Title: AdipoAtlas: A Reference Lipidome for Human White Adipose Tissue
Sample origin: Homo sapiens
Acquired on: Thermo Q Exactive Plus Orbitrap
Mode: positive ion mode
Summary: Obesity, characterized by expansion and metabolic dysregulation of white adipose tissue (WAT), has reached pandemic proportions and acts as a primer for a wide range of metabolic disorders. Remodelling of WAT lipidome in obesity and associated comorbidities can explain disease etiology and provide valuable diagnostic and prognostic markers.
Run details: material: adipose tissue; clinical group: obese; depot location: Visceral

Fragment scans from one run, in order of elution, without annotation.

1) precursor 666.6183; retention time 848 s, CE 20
59.050;100 117.091;61 610.400;48 554.337;38 553.334;27 175.133;26 498.274;19 497.269;19 115.076;15 233.174;14 99.081;9 57.034;9 609.399;9 118.095;8 496.271;6 87.045;5 101.097;5 60.053;5 133.086;5 552.324;5 176.137;4 137.081;4 58.000;4

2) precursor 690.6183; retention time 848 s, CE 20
59.050;100 394.350;72 117.091;65 393.349;52 129.102;45 175.133;35 412.361;34 171.138;26 115.076;26 411.358;21 233.174;17 87.045;17 57.034;16 108.086;12 133.086;9 73.029;9 101.097;8 130.106;8 157.122;7 436.326;7 99.081;7 155.081;7 168.107;6 376.339;6 589.297;6 380.899;6 63.038;5

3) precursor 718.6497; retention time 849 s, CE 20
59.050;100 462.363;77 117.091;73 518.427;71 546.458;57 490.395;48 461.360;43 175.133;35 233.174;34 496.443;32 440.382;31 517.422;29 489.391;25 524.474;24 468.414;23 115.076;23 57.034;21 87.045;16 545.453;15 439.377;15 577.515;14 108.086;13 99.081;13 467.411;12 101.097;12 495.441;12

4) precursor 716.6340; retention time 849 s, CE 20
101.060;100 59.050;78 117.091;49 175.133;22 442.389;22 133.086;21 497.447;19 233.175;17 89.060;16 498.448;15 526.481;15 575.504;15 115.076;14 441.387;14 57.034;14 87.045;13 527.483;13 471.419;10 443.389;10 470.419;9 440.382;8 159.102;7 73.029;6 95.086;6 469.416;6 71.086;6 217.144;5 430.345;5

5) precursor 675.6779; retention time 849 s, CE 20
59.050;100 117.091;78 379.332;35 175.133;35 233.174;29 115.076;27 115.087;26 57.034;16 397.343;13 101.096;12 118.095;9 157.122;7 60.053;7 99.081;6 291.218;6 234.179;6 87.045;5 112.986;4 116.079;4

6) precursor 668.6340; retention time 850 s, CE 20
59.050;100 117.091;49 199.133;35 87.045;29 175.133;26 233.175;24 215.128;23 133.086;22 115.076;19 369.301;18 57.034;15 409.333;15 283.263;11 101.059;11 395.317;10 146.064;9 239.209;8

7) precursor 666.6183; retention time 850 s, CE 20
59.050;100 71.065;85 117.091;77 610.403;57 554.337;54 175.133;36 553.334;29 497.271;21 498.276;17 233.174;16 609.398;15 115.076;14 57.034;13 496.269;8 133.086;7 101.096;6 118.095;6 176.137;6 466.391;6 552.332;6 234.178;6 136.066;6 388.720;5 618.053;5 345.962;5 235.153;5 187.864;5 293.784;5

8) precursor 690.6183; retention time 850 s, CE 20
59.050;100 394.350;63 393.346;52 117.091;48 129.102;39 412.361;33 175.133;30 411.359;22 233.175;19 115.076;17 171.138;17 87.045;15 57.034;11 133.086;9 375.334;9 376.340;8 137.107;7 155.082;7 157.122;7 73.029;7 89.060;6 441.007;6 177.112;6 292.221;6 291.216;6 81.984;5 101.096;5 118.095;5

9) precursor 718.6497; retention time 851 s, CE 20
59.050;100 462.364;57 117.091;56 518.427;48 175.133;39 546.457;32 490.394;31 461.360;28 440.380;25 233.175;24 496.444;23 517.422;22 115.076;21 57.034;21 489.393;19 524.475;18 439.378;14 468.412;14 87.045;13 99.081;13 101.097;12 184.073;10 108.086;9 495.440;8 291.216;8 545.454;7 157.122;7 195.148;7

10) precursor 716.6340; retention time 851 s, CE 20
101.060;100 59.050;71 117.091;54 233.174;26 175.133;24 441.383;22 133.086;20 498.452;17 442.384;17 87.045;17 89.060;16 499.456;14 177.111;13 575.506;12 470.420;11 115.076;10 469.417;10 73.029;10 527.487;10 57.034;9 99.081;8 161.117;8 525.473;8 190.121;8 159.101;8 440.379;7 662.109;7 443.397;7

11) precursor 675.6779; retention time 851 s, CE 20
59.050;100 117.091;71 175.133;38 379.331;31 115.087;21 115.076;20 233.175;16 57.034;12 87.045;10 101.097;10 176.136;9 118.094;9 397.341;9 157.122;7 291.217;7 411.355;6 99.081;6 133.086;5 89.061;4 624.881;4 541.840;4 110.899;4

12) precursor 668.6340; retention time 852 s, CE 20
59.050;100 117.091;55 175.133;41 199.133;33 233.175;28 87.045;26 115.076;22 215.127;22 89.061;19 57.034;18 395.318;18 133.086;14 604.644;14 100.944;14 56.055;13

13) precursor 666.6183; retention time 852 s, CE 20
59.050;100 117.091;72 554.338;54 610.401;46 553.335;42 175.133;39 233.175;19 498.277;18 115.075;16 497.275;15 609.396;13 57.034;11 133.086;10 101.096;8 118.095;7 311.294;6 234.179;6 466.389;6 99.081;6 291.215;5 87.044;5 595.685;5 205.821;5 108.086;5 176.136;5 355.102;5 184.073;4

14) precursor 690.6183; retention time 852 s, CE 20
59.050;100 394.351;72 117.091;56 393.347;56 129.103;44 175.133;35 412.361;29 115.075;28 233.175;27 411.357;23 171.138;22 57.034;17 87.045;14 130.106;10 133.086;10 376.338;9 101.097;9 155.082;7 157.123;7 137.107;7 108.085;7 73.029;7 185.198;6 556.458;6 191.106;6 458.125;6 89.060;5 99.081;5

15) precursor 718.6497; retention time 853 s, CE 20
59.050;100 117.091;53 518.426;41 462.363;39 175.133;35 546.458;29 233.175;28 490.395;26 461.359;24 57.034;21 115.076;18 440.384;17 517.423;16 524.477;15 577.524;14 496.443;13 489.395;13 439.376;12 468.412;10 545.456;10 137.107;10 99.081;10 108.086;10 87.045;9 157.122;9 101.097;8 184.073;8 495.441;7

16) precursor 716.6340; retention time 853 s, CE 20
101.060;100 59.050;76 117.091;61 175.133;35 233.175;25 133.086;24 89.060;22 441.385;14 498.449;14 101.097;14 87.045;14 499.451;14 177.112;14 497.447;13 442.387;13 575.496;11 440.381;11 217.145;10 73.029;10 470.417;10 57.034;10 175.117;10 115.076;9 146.094;8 503.302;8 443.389;7 526.481;7 522.587;7

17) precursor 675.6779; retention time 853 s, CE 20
59.050;100 117.091;77 175.133;39 379.330;36 115.087;26 233.175;24 115.076;17 57.034;13 397.342;11 87.045;9 101.096;9 118.094;8 393.348;8 176.138;7 108.086;7 99.081;6 146.111;5 133.086;5 115.069;4 425.791;4 168.107;4 312.774;4 166.126;4 190.880;4 58.047;4

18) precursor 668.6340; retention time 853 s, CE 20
59.050;100 117.091;60 199.133;43 175.133;29 215.128;23 87.045;21 115.076;18 57.035;17 369.301;16 311.295;15 233.175;15 133.087;14 101.096;12 157.122;12 75.097;11 181.951;10

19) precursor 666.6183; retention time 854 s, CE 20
59.050;100 117.091;68 554.339;46 610.400;45 175.133;32 553.336;27 233.175;19 115.076;16 498.276;16 497.273;12 57.034;10 87.045;9 496.271;9 609.395;7 60.053;7 101.096;7 552.330;7 176.137;6 118.095;6 234.177;6 89.060;5 133.085;5 146.094;5 311.294;5 636.890;5 99.081;4 340.357;4 530.583;4

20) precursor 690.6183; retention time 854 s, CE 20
59.050;100 394.351;77 71.064;74 117.091;61 393.348;60 129.102;44 175.133;35 412.360;33 233.175;32 71.068;30 411.359;30 115.076;21 171.138;21 57.034;16 71.070;15 87.045;13 101.097;11 99.081;11 89.060;10 690.622;9 133.086;9 130.106;8 376.340;7 157.122;6 73.029;6 108.086;6 375.332;6 165.850;6

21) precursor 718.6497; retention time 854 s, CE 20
59.050;100 117.091;47 175.133;34 462.364;33 518.424;27 233.175;25 546.456;24 461.360;21 115.076;20 57.034;18 490.394;16 440.383;15 99.081;13 108.086;12 577.519;11 496.444;11 87.045;11 101.097;11 524.474;10 291.217;9 517.423;9 468.414;8 157.123;8 166.128;7 439.379;6 545.455;6 133.086;6 489.392;5

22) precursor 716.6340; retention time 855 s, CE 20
101.060;100 59.050;70 117.091;53 175.133;26 133.086;25 89.060;17 233.174;16 442.387;15 177.112;14 115.076;13 101.097;12 57.035;11 87.045;10 441.385;10 102.068;9 526.478;9 131.089;9 575.500;8 175.117;8 469.417;7 146.094;7 330.077;7 291.219;7 479.179;6 217.145;6 167.140;6

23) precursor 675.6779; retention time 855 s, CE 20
59.050;100 117.091;75 175.133;46 379.331;36 115.087;30 233.174;24 397.343;15 115.076;14 57.034;11 137.107;10 87.045;9 118.095;8 176.137;7 101.096;6 157.123;6 265.253;6 234.180;5 60.053;4 89.060;4 133.085;4 99.081;4 108.086;4 109.075;4

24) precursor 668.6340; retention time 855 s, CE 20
59.050;100 117.091;60 199.133;57 215.128;28 115.076;26 175.133;26 233.174;25 311.295;22 133.085;18 146.093;13 101.096;13 87.044;12 109.101;12

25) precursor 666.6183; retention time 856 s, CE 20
59.050;100 117.091;65 554.338;56 610.401;46 553.334;33 175.132;29 233.175;18 497.272;18 498.275;14 609.395;12 57.034;11 99.081;10 101.096;8 118.095;8 115.076;8 60.053;8 87.045;6 311.296;6 234.177;5 133.087;5 176.138;5 466.390;5 552.334;5 89.060;4 124.080;4 69.021;4

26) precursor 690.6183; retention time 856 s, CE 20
59.050;100 394.351;73 117.091;62 393.347;61 129.102;47 412.363;38 175.133;38 411.357;30 233.175;23 171.138;19 87.045;18 57.034;16 115.076;13 133.086;12 73.029;11 291.218;11 101.096;10 99.081;10 89.060;9 157.122;8 484.267;7 184.073;7 497.140;6 71.915;6 171.125;5 173.838;5

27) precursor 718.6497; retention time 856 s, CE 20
59.050;100 117.091;59 71.065;39 175.133;36 462.363;36 233.174;26 115.076;24 57.034;22 518.428;21 461.360;21 546.455;15 490.395;13 99.081;12 291.216;11 496.446;11 108.086;10 577.518;10 440.384;10 101.097;9 184.074;9 87.045;9 517.422;8 157.122;8 524.476;7 468.414;6 545.454;6 439.380;6 81.071;6

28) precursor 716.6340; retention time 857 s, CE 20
101.060;100 59.050;68 117.091;46 133.086;21 89.060;18 175.133;18 442.386;16 233.174;16 57.034;12 177.112;11 115.075;10 87.045;9 159.102;9 575.504;8 124.081;8 103.075;8 440.383;7 470.417;7 526.481;7 146.095;7 103.039;6 101.096;6 714.503;6 85.102;6 67.999;5 79.986;5

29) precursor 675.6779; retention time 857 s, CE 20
59.050;100 117.091;66 379.332;41 175.133;34 115.087;24 233.176;23 57.034;17 115.076;16 397.343;15 60.053;9 118.095;9 133.086;8 87.045;8 176.137;8 101.096;7 108.086;7 99.081;7 291.217;7 393.347;7 234.180;6 265.251;5 251.186;5 224.169;5 157.122;5 388.982;4 190.118;4 644.705;4 79.020;4

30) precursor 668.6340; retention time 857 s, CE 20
59.050;100 117.091;51 199.133;45 115.076;34 233.175;29 175.133;22 283.262;18 57.035;18 215.127;17 311.294;17 369.300;16 87.044;16 157.122;13 177.113;12 563.509;12 73.029;11 409.330;11 99.081;10 225.028;10 117.978;10

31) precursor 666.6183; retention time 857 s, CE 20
59.050;100 117.091;54 610.401;37 554.339;36 175.133;34 553.336;26 233.175;21 115.076;14 609.399;14 497.272;13 498.277;10 118.095;8 87.045;7 176.136;7 552.335;7 57.034;6 101.097;6 311.294;6 133.086;6 291.217;5 496.266;5 466.392;5 73.029;4 277.249;4 221.968;4 52.936;3 228.773;3 233.196;3

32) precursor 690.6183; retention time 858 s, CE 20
59.050;100 394.350;66 117.091;63 129.102;53 393.347;51 175.133;36 412.361;30 411.356;29 233.174;29 171.138;21 115.076;21 57.034;20 87.045;15 133.086;15 291.216;13 690.614;11 130.106;10 375.334;7 418.880;7 157.122;7 108.086;7 168.108;7 146.112;7 101.097;7 177.112;6 99.081;6 73.029;6 89.060;5

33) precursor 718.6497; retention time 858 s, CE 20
59.050;100 117.091;55 175.133;33 233.174;29 462.364;29 115.076;22 57.034;20 461.361;18 518.424;15 546.457;12 490.394;12 101.097;11 440.383;11 99.081;11 291.216;11 87.045;9 574.488;8 157.122;8 577.518;8 184.073;7 517.424;6 166.128;6 489.391;6 108.086;6 524.475;6 439.379;6 137.107;5 468.411;5

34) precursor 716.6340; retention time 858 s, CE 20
101.060;100 71.066;81 59.050;65 117.091;49 175.133;29 133.086;27 233.175;21 71.061;17 89.060;12 87.045;9 442.389;9 115.075;9 291.217;8 177.112;8 575.497;8 443.393;8 199.126;7 108.085;7 101.097;6 124.081;6 140.891;5 549.320;5

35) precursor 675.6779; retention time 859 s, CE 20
59.050;100 117.091;74 175.133;39 379.333;34 115.087;25 233.175;18 115.076;16 397.343;14 57.034;12 99.081;8 101.097;8 118.095;8 133.086;7 87.045;6 393.347;6 176.137;6 361.320;6 407.301;5 234.177;5 60.053;5 261.743;4 142.118;4 146.974;4 94.069;4

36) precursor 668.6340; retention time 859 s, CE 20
59.050;100 117.091;51 199.133;50 175.133;34 215.127;23 369.303;22 311.297;21 87.045;19 233.175;18 283.263;17 99.081;15 409.331;15 115.076;15 563.507;14 57.034;13 249.867;12 157.122;12 274.734;12 257.173;12 193.801;11 287.772;11 98.978;10

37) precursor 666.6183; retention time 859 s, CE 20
59.050;100 117.091;77 610.400;47 554.337;42 175.133;40 553.336;32 497.274;21 498.274;16 115.076;16 233.175;13 609.397;13 57.035;11 87.045;9 118.095;8 101.097;7 99.081;7 552.328;7 176.136;6 255.232;6 349.261;6 337.061;6 466.387;6 496.265;5 173.117;5 311.295;5 60.053;4 352.304;4 182.948;4

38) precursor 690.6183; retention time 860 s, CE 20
59.050;100 394.351;68 393.348;52 129.102;52 117.091;50 175.133;35 412.361;35 233.174;30 171.138;27 411.358;26 57.034;18 115.076;17 87.045;16 101.097;14 690.616;12 133.086;12 99.081;10 89.060;10 108.086;9 130.106;9 177.112;9 73.029;9 375.337;8 175.117;7 155.082;7 254.150;7 446.713;6 376.339;6

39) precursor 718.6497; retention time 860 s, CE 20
59.050;100 117.091;52 175.133;30 233.175;25 115.076;23 462.363;21 57.034;21 577.516;17 87.045;13 461.360;13 101.097;11 440.381;11 518.426;10 546.459;10 108.086;9 291.216;9 157.122;9 490.394;9 99.081;9 184.073;7 574.491;7 166.127;7 524.473;6 234.179;5 349.261;5 60.053;5 118.095;5 439.377;4

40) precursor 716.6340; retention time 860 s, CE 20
101.060;100 59.050;70 117.091;47 175.132;27 89.060;15 133.086;15 115.076;14 233.175;12 575.505;10 159.101;10 57.034;9 146.094;9 177.112;9 168.107;7 291.214;7 101.097;7 73.029;7 442.385;6 353.005;6 118.014;5 337.811;5 62.043;5 385.950;5 159.138;5 269.900;5 147.822;5

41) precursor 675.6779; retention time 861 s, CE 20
59.050;100 117.091;66 175.133;40 379.332;33 115.087;23 115.076;20 233.175;18 397.342;15 118.095;14 57.034;9 87.045;7 99.081;7 101.097;7 291.217;7 168.107;7 157.122;7 393.345;5 234.180;5 349.260;5 466.799;5 131.089;5 381.822;4 109.147;4 304.875;4 415.815;4 401.033;4 73.882;4

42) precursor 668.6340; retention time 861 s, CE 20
59.050;100 117.092;66 199.133;48 215.129;27 115.076;25 175.132;25 233.175;24 369.300;20 57.034;19 409.330;19 87.045;16 101.097;16 311.296;15 225.122;12 157.123;12 108.085;12 346.942;12 89.060;11 237.264;10

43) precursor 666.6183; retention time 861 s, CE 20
59.050;100 117.091;69 610.402;54 554.338;46 175.133;41 553.333;28 233.175;17 498.274;14 497.274;14 115.076;14 609.395;13 118.095;11 57.034;9 101.097;7 89.060;6 60.053;6 177.113;6 80.055;6 291.216;5 176.136;5 203.901;5 364.215;4 269.774;4

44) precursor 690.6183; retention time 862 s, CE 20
59.050;100 394.351;83 117.091;73 393.345;62 129.102;57 175.133;30 411.356;29 115.076;28 412.361;26 233.175;22 171.138;21 87.045;17 133.086;16 57.034;15 73.029;13 99.081;13 108.086;12 130.106;11 89.060;11 129.093;9 375.339;8 101.096;8 168.107;8 349.259;7 291.216;7 690.616;7 166.127;7 466.029;6

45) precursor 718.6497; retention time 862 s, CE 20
59.050;100 117.091;54 175.133;30 233.175;24 115.076;22 57.034;16 101.096;14 462.364;13 108.086;13 87.045;12 577.521;12 99.081;10 461.361;9 184.074;9 546.455;9 157.123;8 440.382;7 291.218;7 166.128;6 574.492;5 407.301;5 118.095;5 234.178;5 518.428;4 133.085;4 176.137;4 489.393;4 101.060;4

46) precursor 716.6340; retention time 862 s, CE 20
101.060;100 59.050;63 117.091;49 133.086;21 175.133;19 233.176;14 87.045;13 89.060;12 177.112;12 575.499;12 73.029;8 101.096;8 115.076;6 57.034;6 203.928;6 175.116;6 348.276;6 309.231;5 368.209;5 99.081;5 159.101;5 392.918;5 263.706;5 356.006;5

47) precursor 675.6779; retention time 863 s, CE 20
59.050;100 117.091;75 71.065;70 379.331;32 175.133;31 115.087;23 115.076;20 233.175;18 57.034;14 397.340;12 118.094;9 71.069;9 108.086;9 87.045;8 101.096;8 291.216;7 393.347;6 349.258;5 60.053;5 99.081;5 262.195;5 141.954;4 388.878;4 177.111;4 157.122;4 73.029;4 201.205;4 51.915;3

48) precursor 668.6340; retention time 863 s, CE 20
59.050;100 117.091;78 199.134;62 175.133;38 215.128;35 115.076;30 87.045;24 133.086;21 233.174;19 57.034;18 97.065;17 303.181;17 283.263;16 99.081;15 369.302;15 101.097;15 50.994;13 409.332;12 89.060;12 137.107;12 118.985;11 106.867;11 159.140;10

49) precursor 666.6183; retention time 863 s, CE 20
59.050;100 117.091;70 554.338;47 610.401;44 553.334;32 175.133;25 233.175;21 497.272;19 115.076;18 498.278;15 118.095;12 609.401;10 57.034;10 552.333;8 87.045;7 407.302;6 157.123;6 109.116;6 177.112;6 133.086;6 60.053;5 311.295;5 189.157;5 312.905;4 115.087;4

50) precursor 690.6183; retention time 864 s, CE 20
59.050;100 394.351;64 117.091;51 393.348;51 129.102;42 175.133;34 233.175;29 411.359;26 171.138;23 412.361;21 115.076;20 133.086;17 101.097;14 57.034;14 73.029;12 108.086;12 99.081;11 87.045;11 137.106;8 89.060;8 376.342;7 226.149;6 496.894;6 228.795;5 69.885;5 183.809;5

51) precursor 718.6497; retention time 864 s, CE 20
59.050;100 117.091;56 175.133;40 233.175;26 57.034;20 115.076;19 87.045;16 101.096;10 291.216;10 184.073;10 157.122;10 108.086;9 577.516;9 462.364;9 99.081;8 137.107;8 461.359;7 546.459;6 101.060;5 407.304;4 166.127;4 574.489;3 177.112;3 133.086;3 262.197;3 71.086;3 296.781;3 422.921;3
